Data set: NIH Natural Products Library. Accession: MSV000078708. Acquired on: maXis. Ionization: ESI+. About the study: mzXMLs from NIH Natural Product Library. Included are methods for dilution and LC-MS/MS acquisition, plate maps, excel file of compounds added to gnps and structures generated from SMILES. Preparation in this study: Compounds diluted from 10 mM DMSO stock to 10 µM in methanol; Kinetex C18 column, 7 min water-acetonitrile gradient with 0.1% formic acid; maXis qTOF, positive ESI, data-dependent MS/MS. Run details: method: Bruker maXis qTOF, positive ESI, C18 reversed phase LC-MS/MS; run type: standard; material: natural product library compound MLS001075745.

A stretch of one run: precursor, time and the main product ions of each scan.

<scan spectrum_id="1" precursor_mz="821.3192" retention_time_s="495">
<masses>819.5235 818.6417 818.2864 573.3862 492.2708 414.2220 279.0803 226.9533 218.9245 217.0852 204.2033 196.0415 192.0657 172.1054</masses>
<heights>61 76 59 59 70 77 100 59 59 62 77 66 64 89</heights>
</scan>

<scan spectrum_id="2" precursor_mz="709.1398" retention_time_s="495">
<masses>707.4851 706.5203 705.5061 697.0381 626.3207 621.4142 582.8901 582.5346 477.3158 439.1633 438.2657 415.8682 310.3100 143.1644</masses>
<heights>100 47 64 41 35 36 36 38 34 44 34 37 37 36</heights>
</scan>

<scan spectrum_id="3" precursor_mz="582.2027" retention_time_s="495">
<masses>580.5865 580.5188 519.5125 401.9754 387.2370 311.2960 305.2124 302.1637 252.8766 200.9711 200.9485 158.9564 117.0816 97.0961</masses>
<heights>82 71 73 100 70 59 61 59 61 68 80 64 74 59</heights>
</scan>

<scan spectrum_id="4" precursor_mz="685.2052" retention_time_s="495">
<masses>683.5525 621.3943 377.2099 359.0119 315.1671 312.3116 311.3065 283.2709 252.8766 215.1337 181.0448 175.0580 158.9539 138.1557</masses>
<heights>60 58 60 71 55 58 69 65 55 65 100 69 56 74</heights>
</scan>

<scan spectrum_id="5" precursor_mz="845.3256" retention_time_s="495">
<masses>843.6425 842.6483 785.5964 733.4774 673.4614 621.3685 561.3369 297.0940 279.0830 261.0751 235.0959 215.0656 207.0995 189.0899</masses>
<heights>40 42 42 47 83 31 76 42 100 35 54 32 41 34</heights>
</scan>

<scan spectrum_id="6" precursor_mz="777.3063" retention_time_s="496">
<masses>775.5255 774.5623 589.3574 563.7710 533.3346 371.1384 331.1878 267.0821 249.0645 243.9435 226.9476 219.0687 177.0940 158.9613</masses>
<heights>100 49 47 52 62 47 46 52 57 46 78 46 49 48</heights>
</scan>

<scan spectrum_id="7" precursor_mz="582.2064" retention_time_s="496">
<masses>513.6181 492.6018 413.2582 357.2072 329.2456 313.1985 287.0585 284.2721 252.2438 226.9543 184.8853 158.9723 158.9533 121.0448</masses>
<heights>61 68 53 54 56 54 56 54 56 87 100 74 61 61</heights>
</scan>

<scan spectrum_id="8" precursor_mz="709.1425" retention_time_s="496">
<masses>707.4772 707.3536 706.4842 693.3353 673.4066 487.2010 432.8822 371.1589 311.2893 293.1263 253.8712 216.9353 135.0410 129.9893</masses>
<heights>100 39 34 48 29 29 32 63 53 32 31 29 32 64</heights>
</scan>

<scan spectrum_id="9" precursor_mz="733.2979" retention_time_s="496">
<masses>731.4873 664.4601 663.3115 658.1750 582.3950 524.3775 394.2989 353.0930 268.1399 266.9614 250.1507 226.9566 158.9644 128.9453</masses>
<heights>60 56 59 61 69 68 63 56 61 60 72 59 100 56</heights>
</scan>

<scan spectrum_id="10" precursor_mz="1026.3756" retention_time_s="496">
<masses>1023.8412 968.7019 633.3531 523.3861 458.2036 372.1708 357.1474 354.1594 333.0970 280.1787 265.9585 233.1236 179.0727 177.0808</masses>
<heights>33 35 32 45 35 100 34 49 38 35 72 34 39 35</heights>
</scan>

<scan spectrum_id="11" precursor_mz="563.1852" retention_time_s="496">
<masses>561.6559 561.4035 560.5234 525.3898 457.0668 371.1691 281.3012 274.1273 238.1155 186.9423 173.0806 157.9942 142.0639 129.1691</masses>
<heights>49 100 60 34 48 30 55 33 38 41 34 51 41 40</heights>
</scan>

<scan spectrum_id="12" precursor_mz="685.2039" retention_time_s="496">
<masses>682.3869 600.4581 585.3767 414.2542 395.2914 388.2754 347.2236 333.1720 329.1770 263.9813 243.1168 231.9339 207.0686 148.9561</masses>
<heights>83 69 72 69 100 77 70 81 75 72 84 94 88 69</heights>
</scan>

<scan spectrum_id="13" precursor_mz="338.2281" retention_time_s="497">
<masses>297.3363 191.1814 170.1553 135.1163 121.1028 111.1171 111.0824 109.0990 107.0850 106.0751 97.1009 97.0650 96.0832 95.0864</masses>
<heights>43 72 41 95 77 44 53 62 76 45 58 100 49 96</heights>
</scan>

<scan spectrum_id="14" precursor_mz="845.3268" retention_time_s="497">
<masses>842.6469 786.5945 785.5869 733.4774 730.5228 673.4526 561.3384 297.0954 279.0837 251.0863 236.1010 235.0967 233.0795 207.0998</masses>
<heights>70 28 58 38 32 73 90 54 100 26 27 55 27 55</heights>
</scan>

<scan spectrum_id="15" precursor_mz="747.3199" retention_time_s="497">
<masses>745.5439 711.3767 710.3821 709.3780 694.3475 693.3470 653.3080 635.4488 251.0872</masses>
<heights>4 12 39 100 7 15 5 4 5</heights>
</scan>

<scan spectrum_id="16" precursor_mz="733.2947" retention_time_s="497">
<masses>731.5234 730.9713 695.9831 626.0471 450.9098 423.2061 388.2365 352.0059 327.2231 307.8573 233.9055 233.1785 226.9475 163.1161</masses>
<heights>57 49 53 45 70 49 41 43 64 45 52 56 100 41</heights>
</scan>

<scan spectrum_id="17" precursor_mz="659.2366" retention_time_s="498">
<masses>656.4509 600.4473 599.4327 548.3597 487.2981 465.3232 347.2573 335.2717 269.1471 265.9707 252.8750 233.7962 223.1423 185.8838</masses>
<heights>44 60 47 52 100 44 44 47 91 50 43 44 92 48</heights>
</scan>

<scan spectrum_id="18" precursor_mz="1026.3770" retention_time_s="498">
<masses>855.5698 682.3934 647.4308 504.3867 418.1910 400.1901 372.1759 364.1514 354.1716 351.1046 342.8575 336.1607 266.1363 202.2343</masses>
<heights>56 54 91 53 69 57 100 52 68 94 53 79 56 55</heights>
</scan>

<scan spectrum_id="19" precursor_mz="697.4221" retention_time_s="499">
<masses>694.4902 656.3137 655.3247 654.3311 653.3167 639.2972 617.9372 515.4432 361.3230 360.3219 328.0124 311.2911 279.2726 258.9998</masses>
<heights>6 6 15 9 23 11 6 5 21 100 5 11 4 5</heights>
</scan>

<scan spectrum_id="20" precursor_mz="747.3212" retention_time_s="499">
<masses>711.3728 710.3817 709.3787 695.3449 694.3528 693.3458 487.1718 251.0898</masses>
<heights>14 25 100 4 4 14 4 7</heights>
</scan>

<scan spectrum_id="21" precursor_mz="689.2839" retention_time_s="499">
<masses>687.4583 686.8156 686.4745 686.4357 685.4207 653.3082 542.5774 491.2521 408.1971 353.2435 349.2746 269.0995 226.9508 150.0564</masses>
<heights>100 43 61 56 60 61 41 44 41 40 70 41 43 40</heights>
</scan>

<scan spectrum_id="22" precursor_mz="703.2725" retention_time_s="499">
<masses>701.4816 701.4614 699.7217 593.3765 592.3859 591.3882 483.0770 299.0688 299.0241 226.9500 185.8884 176.0471 158.9651 97.1064</masses>
<heights>59 57 51 55 57 100 50 51 44 76 43 47 64 49</heights>
</scan>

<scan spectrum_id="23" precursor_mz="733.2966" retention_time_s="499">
<masses>731.6989 730.6206 730.5220 698.4114 674.4363 665.6370 665.5651 454.3105 397.3209 396.1277 395.3082 385.1803 357.1482 184.8803</masses>
<heights>91 98 88 84 80 80 79 77 79 77 100 95 91 80</heights>
</scan>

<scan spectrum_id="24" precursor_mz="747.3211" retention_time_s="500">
<masses>745.5446 711.3766 710.3787 709.3774 694.3392 693.3461 251.0921</masses>
<heights>7 13 27 100 6 15 6</heights>
</scan>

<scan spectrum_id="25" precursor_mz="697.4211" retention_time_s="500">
<masses>695.4556 656.3200 655.3167 654.3232 653.3193 640.3056 639.2868 431.1234 363.0209 361.3312 360.3199 343.0167 311.2908 311.1314</masses>
<heights>25 23 99 55 96 27 22 24 20 42 100 20 60 19</heights>
</scan>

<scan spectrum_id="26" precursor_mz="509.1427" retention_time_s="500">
<masses>507.3344 507.2565 506.4141 506.3445 408.7882 302.8287 274.1344 269.1484 266.8676 235.1706 225.1317 217.0412 116.0589 95.0851</masses>
<heights>100 39 39 45 45 38 44 55 43 39 52 40 49 45</heights>
</scan>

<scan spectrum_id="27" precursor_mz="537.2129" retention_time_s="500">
<masses>534.3565 471.3079 429.3498 401.2461 393.2451 369.2054 360.3071 278.2126 230.1767 214.9673 201.9544 184.8884 109.0953 104.9956</masses>
<heights>83 70 66 68 75 81 81 94 68 100 70 74 77 91</heights>
</scan>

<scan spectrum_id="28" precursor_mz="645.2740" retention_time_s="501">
<masses>642.9171 613.9065 604.0198 541.6273 508.3912 322.7814 309.1336 243.9435 216.9885 184.8857 155.0092 149.1289 137.0073 121.0188</masses>
<heights>85 73 78 60 74 63 68 63 90 64 64 65 100 78</heights>
</scan>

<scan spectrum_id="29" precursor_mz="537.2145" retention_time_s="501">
<masses>534.3427 533.8527 413.2023 381.8010 285.8262 267.9839 230.0136 215.0899 207.0003 187.0542 184.8883 167.0389 156.0741 129.9893</masses>
<heights>75 96 92 85 90 79 85 85 98 100 77 92 79 90</heights>
</scan>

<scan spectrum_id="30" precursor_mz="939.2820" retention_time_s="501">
<masses>880.6642 831.5937 768.5284 661.4008 472.2762 430.9225 374.1501 256.1760 226.9492 219.1730 217.1087 175.9494 162.0226 158.9620</masses>
<heights>70 40 44 71 39 39 43 46 87 100 59 41 39 73</heights>
</scan>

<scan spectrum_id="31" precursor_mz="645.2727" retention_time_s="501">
<masses>643.4179 642.9215 642.4197 642.3221 611.4039 470.1333 406.6743 371.1518 295.0484 176.9275 172.1134 137.0057 121.0111 120.9925</masses>
<heights>100 69 97 50 53 56 57 84 56 51 49 53 80 50</heights>
</scan>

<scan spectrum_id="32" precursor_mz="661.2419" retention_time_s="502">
<masses>638.3881 602.4431 599.4446 549.3419 415.7267 378.1889 377.1849 323.3430 313.1603 269.1516 264.1596 244.9454 226.9586 195.2483</masses>
<heights>27 34 35 100 29 28 36 28 26 35 29 32 26 26</heights>
</scan>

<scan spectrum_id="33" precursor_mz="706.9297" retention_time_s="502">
<masses>704.4991 703.5121 664.5486 592.3907 591.3932 506.1006 495.3231 421.9791 377.1794 371.1606 352.3685 350.8645 311.3016 215.1191</masses>
<heights>100 61 44 61 41 44 52 44 54 66 40 49 59 44</heights>
</scan>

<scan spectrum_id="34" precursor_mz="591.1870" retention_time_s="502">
<masses>589.4330 589.3846 554.4962 547.3721 533.3837 479.2643 470.2023 371.1561 213.0775 211.0595 184.8923 169.0953 167.1264 165.0553</masses>
<heights>32 34 33 29 38 100 32 34 74 30 33 31 32 31</heights>
</scan>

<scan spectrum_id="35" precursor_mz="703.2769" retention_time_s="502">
<masses>634.8528 622.4275 593.3695 591.3939 589.3717 479.2639 436.8799 344.1861 341.0253 322.3310 283.2646 226.9524 119.9483 107.9673</masses>
<heights>54 57 53 92 81 100 55 54 52 57 58 88 56 56</heights>
</scan>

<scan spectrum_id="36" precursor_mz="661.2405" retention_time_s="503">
<masses>659.5977 601.4325 550.3398 549.3377 385.9552 325.0954 226.0794 225.0753 216.9305 204.0876 179.0709 151.0850 126.0582 109.1019</masses>
<heights>40 44 33 100 33 29 37 88 27 27 42 33 27 30</heights>
</scan>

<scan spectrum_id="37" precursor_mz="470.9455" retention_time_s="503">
<masses>469.3868 286.0392 279.8924 268.0207 208.0676 204.0990 184.8808 173.1196 172.1170 140.0907 135.0023 128.1449 118.0554 116.0538</masses>
<heights>14 11 12 12 12 13 11 13 100 13 11 11 10 30</heights>
</scan>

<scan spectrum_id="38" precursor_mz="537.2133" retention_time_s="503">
<masses>535.3433 534.3536 534.3168 495.3203 483.2928 466.2891 430.3085 371.1212 369.1906 297.1900 184.8828 179.8842 179.0683 172.0253</masses>
<heights>98 69 83 74 85 78 81 80 78 76 85 100 72 93</heights>
</scan>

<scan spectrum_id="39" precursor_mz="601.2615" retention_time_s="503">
<masses>599.4473 598.8885 598.3979 572.5646 525.0549 475.3841 440.5248 379.2282 352.8033 158.9590 147.9118 133.9845 127.1016 109.9141</masses>
<heights>72 39 100 34 31 43 36 33 38 35 36 32 36 33</heights>
</scan>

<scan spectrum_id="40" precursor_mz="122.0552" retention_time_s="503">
<masses>108.0918 107.0718 106.0784 106.0626</masses>
<heights>22 100 28 83</heights>
</scan>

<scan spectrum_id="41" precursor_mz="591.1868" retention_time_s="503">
<masses>589.4506 588.4141 587.5508 533.3859 525.2967 479.2650 467.9753 438.0136 421.2521 405.1825 357.1455 281.2927 149.0578 138.8543</masses>
<heights>100 68 72 67 92 73 62 68 67 70 63 65 65 71</heights>
</scan>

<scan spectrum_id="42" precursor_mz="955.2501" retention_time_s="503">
<masses>953.6635 923.1382 672.3672 560.3624 396.3468 352.9042 345.9064 335.2277 321.9606 296.1615 243.9287 226.9510 213.0958 158.9547</masses>
<heights>74 54 53 57 62 69 87 59 55 61 54 100 56 84</heights>
</scan>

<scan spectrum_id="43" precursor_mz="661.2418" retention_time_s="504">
<masses>659.4525 602.4461 601.4491 575.3492 549.3389 438.2074 437.2083 377.1941 371.1634 265.9579 225.0768 184.8902 179.0728 151.0764</masses>
<heights>40 30 29 31 96 25 80 54 26 34 100 40 58 48</heights>
</scan>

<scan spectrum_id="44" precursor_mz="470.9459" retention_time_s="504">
<masses>469.3875 462.4805 454.0319 443.1563 367.2893 349.2942 197.9783 172.1143 156.9984 129.9877 118.0490 117.0553 116.0521 103.9503</masses>
<heights>30 9 10 13 12 10 10 100 10 11 11 24 58 10</heights>
</scan>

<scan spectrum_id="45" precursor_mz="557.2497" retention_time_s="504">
<masses>555.4331 555.3707 554.3728 541.3931 385.2283 290.9510 288.0117 199.1253 195.0655 173.1181 158.9722 135.0093 129.9854 119.0892</masses>
<heights>48 57 100 47 52 48 46 53 46 46 56 84 92 48</heights>
</scan>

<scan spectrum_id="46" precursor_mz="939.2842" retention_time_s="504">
<masses>937.6378 880.6606 831.6013 769.5223 768.5396 544.2783 461.9028 379.9239 374.1423 362.9197 346.1751 284.1741 226.9493 187.8014</masses>
<heights>74 69 95 100 88 92 66 61 69 88 100 61 93 60</heights>
</scan>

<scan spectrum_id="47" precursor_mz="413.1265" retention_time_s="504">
<masses>410.3201 401.1756 386.2094 383.1295 375.2544 372.1648 343.1173 327.2064 315.1227 314.2788 310.3185 283.2656 241.0804 189.0281</masses>
<heights>77 36 59 64 68 91 70 73 75 55 77 84 93 100</heights>
</scan>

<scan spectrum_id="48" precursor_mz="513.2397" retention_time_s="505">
<masses>511.2968 466.9426 450.3033 355.2711 316.7925 278.9276 251.0454 226.9552 221.1190 184.8917 173.1391 173.1077 143.9424 128.9573</masses>
<heights>68 54 61 71 54 50 65 51 52 100 56 55 51 50</heights>
</scan>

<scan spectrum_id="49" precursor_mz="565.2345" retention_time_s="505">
<masses>563.3737 562.5768 562.3842 553.8702 525.3192 502.5712 363.2193 325.1830 279.1670 253.0645 226.9473 217.1035 179.0657 158.9647</masses>
<heights>100 23 23 20 19 20 20 19 24 18 53 19 18 19</heights>
</scan>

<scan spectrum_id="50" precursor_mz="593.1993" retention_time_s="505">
<masses>591.3834 580.1477 534.8138 533.3787 482.2775 481.2874 479.2678 429.8669 421.2523 213.0779 197.0692 184.8880 180.1085 173.1731</masses>
<heights>100 34 33 59 44 33 68 35 44 40 33 40 37 33</heights>
</scan>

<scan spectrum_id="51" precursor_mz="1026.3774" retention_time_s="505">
<masses>967.6948 966.6998 906.6729 854.5794 794.5477 418.1786 400.1660 390.1998 382.1562 354.1693 333.1010 226.9515 198.1072 158.9597</masses>
<heights>43 100 49 45 51 46 68 52 57 61 43 48 48 52</heights>
</scan>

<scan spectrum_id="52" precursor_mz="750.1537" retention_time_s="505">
<masses>748.5729 747.5719 712.3829 711.3802 710.3828 709.3793 696.3511 695.3419 694.3518 693.3433 653.3145 635.4393 631.4242 251.0876</masses>
<heights>9 14 17 51 44 100 6 24 14 21 7 8 7 7</heights>
</scan>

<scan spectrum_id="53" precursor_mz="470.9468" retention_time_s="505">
<masses>469.3821 468.9647 387.1749 356.8323 288.0321 274.2465 268.2252 211.9520 172.1142 158.9617 129.9921 122.0940 116.0540 116.0332</masses>
<heights>100 7 7 7 8 7 7 7 71 10 8 8 29 9</heights>
</scan>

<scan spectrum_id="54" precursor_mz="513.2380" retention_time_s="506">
<masses>511.3574 506.5710 409.7224 396.8925 389.1983 360.1787 295.1716 241.0766 234.7466 226.9526 172.1124 143.0181 107.9632 106.9502</masses>
<heights>64 68 60 67 61 79 67 60 62 65 100 68 62 82</heights>
</scan>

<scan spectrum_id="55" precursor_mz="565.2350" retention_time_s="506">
<masses>563.3724 562.3851 551.3000 534.1910 533.3725 526.3448 481.8485 343.1347 335.8226 281.2951 260.1381 252.8801 226.9440 184.8884</masses>
<heights>100 15 17 18 17 21 17 15 16 16 15 18 39 17</heights>
</scan>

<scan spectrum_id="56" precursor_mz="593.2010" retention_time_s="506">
<masses>591.3764 590.4258 589.4153 533.3809 487.3207 479.2514 422.2605 374.1898 371.1688 329.1813 213.0781 149.0366 139.0768 129.9918</masses>
<heights>100 23 20 23 24 34 18 21 37 19 24 20 18 22</heights>
</scan>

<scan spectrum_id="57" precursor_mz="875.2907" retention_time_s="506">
<masses>873.6397 872.6114 816.5823 471.0934 323.1010 305.1028 287.0928 265.9574 259.0932 249.1049 243.9422 226.9537 215.1250 158.9658</masses>
<heights>100 56 71 38 49 40 46 41 63 53 45 45 38 44</heights>
</scan>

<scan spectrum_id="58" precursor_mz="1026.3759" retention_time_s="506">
<masses>1024.7543 855.5832 854.5739 537.3605 480.2334 418.1848 373.1807 372.1718 326.1720 310.1825 305.1059 284.2168 226.9511 158.9584</masses>
<heights>53 53 55 54 50 57 55 100 75 61 71 58 64 71</heights>
</scan>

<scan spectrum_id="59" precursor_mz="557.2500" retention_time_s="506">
<masses>555.4468 555.3813 554.8783 554.3722 553.8732 532.8532 500.2789 404.0497 311.2965 255.2276 216.9240 159.1248 129.9896 122.0940</masses>
<heights>71 78 69 81 68 100 68 76 73 75 73 66 73 86</heights>
</scan>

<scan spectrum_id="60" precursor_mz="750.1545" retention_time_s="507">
<masses>748.5754 747.5723 747.5038 712.3857 711.3804 710.3858 709.3793 695.3525 694.3533 693.3483 655.3154 653.3210 387.2020 333.0744</masses>
<heights>13 20 7 25 54 55 100 17 8 21 5 8 5 5</heights>
</scan>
